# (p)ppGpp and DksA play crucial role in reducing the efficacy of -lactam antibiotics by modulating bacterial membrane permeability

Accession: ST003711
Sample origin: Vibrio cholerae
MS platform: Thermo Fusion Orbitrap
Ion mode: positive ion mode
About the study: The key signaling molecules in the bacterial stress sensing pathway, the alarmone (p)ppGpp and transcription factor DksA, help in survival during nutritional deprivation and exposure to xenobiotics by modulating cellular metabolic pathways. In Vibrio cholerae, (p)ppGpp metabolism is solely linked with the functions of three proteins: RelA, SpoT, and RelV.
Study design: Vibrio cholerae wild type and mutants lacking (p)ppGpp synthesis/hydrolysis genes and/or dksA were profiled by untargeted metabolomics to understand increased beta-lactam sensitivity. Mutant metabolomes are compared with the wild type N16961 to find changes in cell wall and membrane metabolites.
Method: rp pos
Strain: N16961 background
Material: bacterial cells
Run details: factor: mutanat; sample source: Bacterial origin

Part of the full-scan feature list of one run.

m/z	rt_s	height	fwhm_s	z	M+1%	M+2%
787.480	710	1.0e4	16	-	-	-
301.133	710	8.6e3	48	-	-	-
764.430	710	8.3e3	16	-	-	-
872.541	710	8.0e3	21	-	-	-
760.486	712	3.2e4	18	1	42	-
805.454	712	2.6e4	18	1	38	-
749.534	712	1.9e4	30	1	53	-
415.183	712	1.2e4	27	-	-	-
828.438	712	8.5e3	9	-	-	-
162.974	714	3.7e4	32	-	-	-
765.465	714	3.6e4	18	1	34	-
790.447	714	2.5e4	18	1	79	-
817.466	714	2.3e4	14	1	46	-
733.432	714	2.0e4	21	1	44	-
422.204	714	1.8e4	16	-	-	-
779.438	714	1.2e4	20	-	-	-
105.040	714	1.1e4	64	-	-	-
138.989	714	1.1e4	37	-	-	-
136.000	714	9.7e3	48	-	-	-
839.448	714	8.2e3	9	-	-	-
349.181	714	7.9e3	16	-	-	-
175.985	714	6.2e3	48	-	-	-
401.167	714	6.1e3	20	-	-	-
812.428	714	6.1e3	7	-	-	-
103.978	716	3.1e4	43	-	-	-
393.298	716	1.9e4	21	-	-	-
120.020	716	1.1e4	82	-	-	-
824.442	716	9.8e3	14	-	-	-
739.450	716	8.7e3	11	-	-	-
827.438	716	8.4e3	14	-	-	-
371.163	716	7.5e3	12	-	-	-
313.199	716	7.3e3	41	-	-	-
376.260	718	3.5e4	23	-	-	-
125.986	718	2.7e4	44	-	-	-
144.981	718	2.3e4	41	-	-	-
180.984	718	1.4e4	30	-	-	-
153.005	718	1.3e4	41	-	-	-
195.000	718	9.9e3	25	-	-	-
219.054	718	9.6e3	34	-	-	-
357.147	718	8.4e3	23	-	-	-
269.211	718	8.3e3	46	-	-	-
844.426	718	6.9e3	12	-	-	-
441.298	719	3.3e4	73	-	-	-
148.976	719	3.1e4	23	-	-	-
88.991	719	2.7e4	44	-	-	-
255.059	719	2.2e4	41	-	-	-
167.023	719	1.7e4	39	-	-	-
71.952	719	1.4e4	36	-	-	-
162.959	719	1.1e4	35	-	-	-
203.059	719	6.1e3	36	-	-	-
172.979	721	4.0e4	30	-	-	-
177.007	721	2.3e4	34	-	-	-
174.976	721	2.2e4	32	-	-	-
152.969	721	1.9e4	174	-	-	-
310.207	721	1.7e4	57	-	-	-
277.096	721	1.2e4	41	-	-	-
166.002	721	1.1e4	27	-	-	-
642.743	721	1.1e4	18	2	77	-
197.018	721	9.4e3	14	-	-	-
88.953	721	9.3e3	35	-	-	-
121.017	721	9.0e3	18	-	-	-
246.944	721	8.4e3	18	-	-	-
151.987	721	7.6e3	14	-	-	-
317.127	721	6.7e3	23	-	-	-
88.084	721	5.9e3	11	-	-	-
133.976	721	5.9e3	25	-	-	-
247.085	721	5.8e3	23	-	-	-
134.035	723	2.8e4	75	-	-	-
144.948	723	2.6e4	32	-	-	-
120.979	723	2.4e4	44	-	-	-
70.981	723	2.3e4	39	-	-	-
656.325	723	1.9e4	18	2	56	-
134.959	723	1.8e4	174	-	-	-
150.016	723	1.7e4	39	-	-	-
176.974	723	1.7e4	34	-	-	-
136.004	723	1.3e4	39	-	-	-
158.012	723	1.2e4	36	-	-	-
641.736	723	1.0e4	9	-	-	-
655.751	723	9.9e3	7	-	-	-
263.934	723	9.9e3	20	-	-	-
167.107	723	9.2e3	25	-	-	-
193.120	723	8.3e3	59	-	-	-
121.989	723	7.5e3	34	-	-	-
217.038	723	7.2e3	28	-	-	-
669.333	723	6.7e3	16	-	-	-
173.078	723	6.1e3	34	-	-	-
355.282	723	5.6e3	43	-	-	-
197.115	723	5.3e3	34	-	-	-
217.867	723	5.2e3	23	-	-	-
163.988	723	5.1e3	16	-	-	-
237.146	723	5.1e3	39	-	-	-
212.053	723	4.7e3	23	-	-	-
131.002	723	4.1e3	20	-	-	-
142.949	725	3.7e4	32	-	-	-
148.976	725	3.1e4	7	-	-	-
158.963	725	3.0e4	30	-	-	-
359.211	725	2.3e4	32	-	-	-
345.195	725	1.5e4	34	-	-	-
151.045	725	1.3e4	66	-	-	-
143.997	725	1.1e4	39	-	-	-
